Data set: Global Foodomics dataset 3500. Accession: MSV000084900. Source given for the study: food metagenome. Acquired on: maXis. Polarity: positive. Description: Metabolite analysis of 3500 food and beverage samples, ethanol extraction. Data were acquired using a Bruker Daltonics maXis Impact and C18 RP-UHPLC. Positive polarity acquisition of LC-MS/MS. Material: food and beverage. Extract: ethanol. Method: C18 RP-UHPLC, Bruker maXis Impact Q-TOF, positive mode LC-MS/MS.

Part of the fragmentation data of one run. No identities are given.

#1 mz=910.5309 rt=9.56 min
	137.0564: 53
	146.9809: 48
	283.0165: 1000
	303.9850: 58
	305.9794: 1000
	306.9789: 253
	307.9766: 101
	627.5263: 79
	629.5542: 125
	631.5601: 49
	649.5216: 100
	709.5164: 78
	768.5546: 63
	768.5932: 90
	794.5969: 55
	810.5961: 86
	908.5295: 71
	910.5381: 452

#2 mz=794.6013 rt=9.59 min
	125.0004: 32
	184.0717: 1000
	185.0754: 156
	186.0762: 118
	606.5565: 68
	735.5308: 26
	790.6281: 24
	791.6231: 34
	794.6058: 22

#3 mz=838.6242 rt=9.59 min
	86.0995: 47
	120.9639: 31
	146.9807: 130
	184.0721: 1000
	185.0729: 42
	207.9980: 61
	341.3083: 33
	631.5773: 39
	652.5394: 33
	652.5919: 58
	653.5496: 106
	654.5594: 50
	655.5690: 159
	656.5648: 71
	657.5740: 133
	658.5978: 34
	709.5237: 42
	768.5953: 40
	777.5464: 40
	779.5463: 44
	836.5401: 29
	836.6150: 47
	838.6296: 142

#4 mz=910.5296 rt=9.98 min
	121.0651: 23
	184.0769: 34
	235.1258: 26
	246.9013: 23
	283.0166: 541
	284.0218: 38
	286.9860: 23
	303.9822: 62
	305.9793: 1000
	306.9818: 111
	307.9807: 63
	341.2953: 33
	605.5542: 36
	627.5345: 30
	629.5522: 21
	630.5524: 24
	631.5522: 26
	768.5815: 41
	784.5731: 22
	908.5495: 25
	910.5283: 326

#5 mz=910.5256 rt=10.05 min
	104.1082: 22
	146.9801: 46
	283.0165: 455
	284.0220: 36
	286.9846: 29
	289.9842: 23
	303.9830: 40
	305.9777: 1000
	306.9800: 166
	307.9834: 75
	341.3054: 35
	471.2354: 25
	603.5308: 30
	605.5702: 36
	627.5264: 34
	629.2922: 23
	631.5590: 37
	649.5184: 37
	655.5615: 25
	769.5928: 29
	907.4921: 23
	908.5212: 28
	910.5335: 417

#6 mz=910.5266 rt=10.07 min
	104.1067: 36
	184.0709: 65
	253.1414: 33
	283.0162: 664
	284.8104: 42
	303.9839: 98
	305.9782: 1000
	306.9782: 148
	307.9817: 37
	605.5433: 48
	627.5348: 42
	629.5546: 56
	649.5171: 60
	910.5316: 483

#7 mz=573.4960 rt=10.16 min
	80.9526: 21
	155.0689: 29
	184.0708: 25
	184.8833: 23
	260.8167: 22
	267.1187: 23
	334.2836: 26
	352.1747: 22
	571.4600: 34
	573.4976: 1000

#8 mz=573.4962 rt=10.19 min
	173.1515: 55
	184.0710: 41
	184.8876: 41
	197.0784: 56
	255.1233: 31
	284.8097: 35
	515.4387: 32
	571.4559: 79
	573.4957: 1000

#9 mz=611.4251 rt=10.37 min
	123.0415: 66
	177.0961: 45
	184.8899: 105
	237.1073: 57
	267.1247: 40
	282.2786: 49
	558.0178: 40
	608.3047: 48
	609.3461: 66
	611.4236: 1000

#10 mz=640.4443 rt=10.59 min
	195.0970: 41
	221.1146: 46
	265.1136: 36
	283.2590: 54
	284.8112: 43
	311.2927: 113
	637.3655: 35
	640.4460: 1000

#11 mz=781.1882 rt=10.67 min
	123.0425: 37
	146.9809: 30
	184.0732: 175
	206.0186: 37
	209.0809: 24
	223.0632: 40
	224.0655: 20
	225.0368: 16
	281.0491: 15
	283.0447: 25
	285.0090: 29
	286.0074: 30
	299.0579: 52
	300.0637: 23
	301.0598: 45
	341.0201: 19
	342.0171: 19
	355.0705: 73
	356.0654: 69
	357.0657: 80
	359.0311: 33
	360.0188: 19
	361.0371: 24
	371.1031: 26
	372.0975: 31
	373.0957: 46
	374.0936: 17
	599.4968: 21
	601.5129: 29
	695.4619: 20
	779.4120: 24
	779.5206: 17
	781.1886: 1000

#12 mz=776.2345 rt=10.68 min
	73.0526: 66
	123.0404: 64
	137.0602: 80
	149.0459: 120
	181.0840: 68
	184.0722: 979
	206.0152: 94
	223.0627: 254
	224.0612: 112
	225.0491: 85
	266.9960: 118
	281.0485: 260
	285.0082: 281
	297.0798: 64
	299.0612: 363
	300.0615: 107
	301.0637: 89
	329.1527: 82
	339.2842: 63
	341.0130: 168
	342.0124: 93
	355.0673: 1000
	356.0671: 373
	357.0645: 273
	358.0637: 67
	359.0277: 258
	360.0262: 142
	361.0311: 114
	371.0995: 392
	372.0979: 177
	429.0892: 224
	431.0959: 75
	445.1207: 87
	633.5837: 153
	772.6356: 122
	773.6212: 64

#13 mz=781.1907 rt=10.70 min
	107.9696: 44
	120.9663: 40
	146.9816: 117
	184.0721: 422
	193.0810: 40
	197.0766: 40
	206.0162: 90
	223.0648: 39
	225.0596: 50
	281.0481: 41
	299.0628: 84
	355.0665: 112
	356.0745: 77
	357.0670: 91
	373.1003: 48
	597.4856: 101
	601.5178: 112
	723.4976: 45
	779.5233: 68
	781.1848: 1000

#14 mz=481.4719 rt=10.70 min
	123.0440: 99
	137.0571: 32
	165.0485: 30
	179.1037: 28
	181.0808: 34
	184.8882: 27
	197.0795: 30
	198.1855: 33
	209.0775: 32
	215.2084: 27
	225.2306: 103
	226.2138: 1000
	227.2197: 161
	237.1113: 38
	243.2421: 120
	244.2421: 34
	265.1045: 26
	267.1154: 34
	279.1515: 28
	281.2943: 110
	282.2763: 623
	283.2783: 181
	293.1310: 35
	299.3033: 92
	300.3042: 29
	421.2165: 44
	479.2248: 35

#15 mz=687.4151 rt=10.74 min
	147.0030: 50
	197.0745: 47
	239.0901: 51
	265.1019: 54
	284.8193: 64
	629.5273: 67
	685.4360: 286
	685.5012: 77
	685.5812: 82
	687.4167: 1000

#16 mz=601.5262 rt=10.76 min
	123.0421: 100
	149.1323: 41
	193.0840: 67
	501.4294: 47
	557.5062: 68
	558.0168: 49
	599.3903: 52
	599.5262: 61
	601.5281: 1000

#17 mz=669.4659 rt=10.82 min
	107.9708: 42
	121.0625: 62
	123.0403: 115
	173.1488: 42
	179.0933: 47
	181.0837: 74
	209.0770: 53
	223.0895: 52
	237.1132: 47
	284.8120: 68
	307.1494: 61
	307.1798: 48
	309.1256: 47
	311.2904: 106
	325.1595: 44
	365.1825: 54
	667.3208: 46
	667.3840: 53
	669.4667: 1000

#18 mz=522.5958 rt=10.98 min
	179.1055: 52
	181.0819: 51
	197.0739: 45
	209.0746: 48
	235.1280: 60
	237.1060: 63
	277.1369: 68
	279.1230: 41
	307.1500: 77
	335.2205: 53
	409.2220: 68
	519.3604: 90
	522.5967: 1000

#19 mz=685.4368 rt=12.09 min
	685.4361: 1000

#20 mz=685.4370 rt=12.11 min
	685.4365: 1000

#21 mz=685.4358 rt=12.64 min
	123.0417: 68
	137.0585: 46
	158.9626: 46
	163.0712: 40
	197.0776: 49
	209.0806: 39
	223.0901: 63
	226.9457: 47
	235.1261: 35
	237.1077: 83
	267.0821: 32
	283.1106: 48
	379.1723: 35
	397.1825: 52
	627.5323: 34
	683.3713: 39
	683.4363: 82
	683.6232: 60
	685.4367: 1000

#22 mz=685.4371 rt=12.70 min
	90.9789: 45
	123.0417: 139
	137.0603: 35
	179.0655: 38
	181.0827: 52
	182.0830: 40
	209.0779: 59
	223.0916: 38
	237.1101: 65
	267.1195: 46
	295.1412: 37
	347.1730: 35
	367.1703: 33
	683.3575: 41
	683.4354: 70
	685.4382: 1000

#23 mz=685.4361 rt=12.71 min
	123.0422: 70
	137.0587: 76
	158.9626: 33
	179.1022: 31
	193.0818: 32
	197.0789: 54
	209.0764: 32
	235.1279: 29
	237.1045: 33
	253.1080: 42
	255.1182: 50
	325.1677: 29
	351.1731: 36
	369.1947: 28
	381.1924: 32
	387.1960: 29
	683.3513: 34
	683.4298: 45
	683.6376: 31
	685.4385: 1000

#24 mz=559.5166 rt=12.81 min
	123.0440: 105
	132.9854: 58
	135.0021: 44
	137.0568: 87
	179.1069: 47
	181.0801: 155
	183.0620: 96
	209.0788: 70
	283.0748: 46
	352.1445: 43
	557.2872: 43
	557.3666: 77
	557.4008: 74
	557.4493: 70
	557.4882: 48
	559.5187: 1000

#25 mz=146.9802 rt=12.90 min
	62.9360: 816
	64.9338: 1000
	103.9571: 153
	105.9550: 273
	106.9584: 65
	121.9667: 742
	122.1011: 45
	123.9657: 471
	131.9624: 282
	132.9632: 59
	133.9609: 181

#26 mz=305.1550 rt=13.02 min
	167.9913: 62
	169.0029: 35
	303.1378: 110
	305.1543: 1000

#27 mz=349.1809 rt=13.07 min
	121.0643: 48
	123.0434: 54
	209.0806: 45
	291.1159: 58
	291.1559: 54
	347.1655: 289
	349.1818: 1000

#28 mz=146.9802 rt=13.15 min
	62.9357: 1000
	64.9335: 994
	103.9575: 212
	105.9558: 194
	107.0750: 31
	121.9672: 614
	122.0966: 28
	122.9716: 51
	123.9653: 581
	124.9690: 35
	131.0684: 21
	131.9621: 471
	132.9635: 36
	133.9602: 277

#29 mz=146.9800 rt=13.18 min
	62.9358: 905
	64.9336: 1000
	80.9440: 21
	103.9575: 212
	105.9553: 222
	107.0751: 31
	121.9667: 690
	122.9690: 57
	123.9648: 614
	131.9621: 331
	132.9641: 32
	133.9601: 364

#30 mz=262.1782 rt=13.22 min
	107.0509: 144
	128.0598: 122
	132.0566: 101
	143.0832: 105
	149.0590: 120
	161.0982: 517
	164.1118: 98
	189.0907: 229
	204.1068: 101
	206.1137: 237
	262.1765: 1000

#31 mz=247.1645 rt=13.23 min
	83.0638: 65
	107.0614: 79
	124.0875: 1000
	125.0899: 72
	148.0871: 247
	165.1140: 113

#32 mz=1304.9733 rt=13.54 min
	622.0573: 42
	683.9581: 269
	684.9508: 40
	685.9505: 77
	701.9623: 1000
	702.9581: 146
	703.9576: 423
	711.9506: 253
	713.9519: 136
	1304.9680: 242

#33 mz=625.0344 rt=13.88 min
	393.9687: 24
	455.9874: 22
	475.9922: 22
	477.9875: 44
	540.0057: 111
	558.0163: 38
	622.0284: 1000
	623.0317: 181

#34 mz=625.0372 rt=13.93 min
	393.9699: 25
	455.9861: 21
	475.9920: 25
	477.9879: 43
	540.0054: 115
	558.0152: 37
	622.0284: 1000
	623.0316: 174

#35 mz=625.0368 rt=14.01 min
	393.9692: 21
	455.9868: 21
	475.9916: 25
	477.9881: 46
	540.0056: 115
	558.0165: 39
	622.0287: 1000
	623.0315: 176
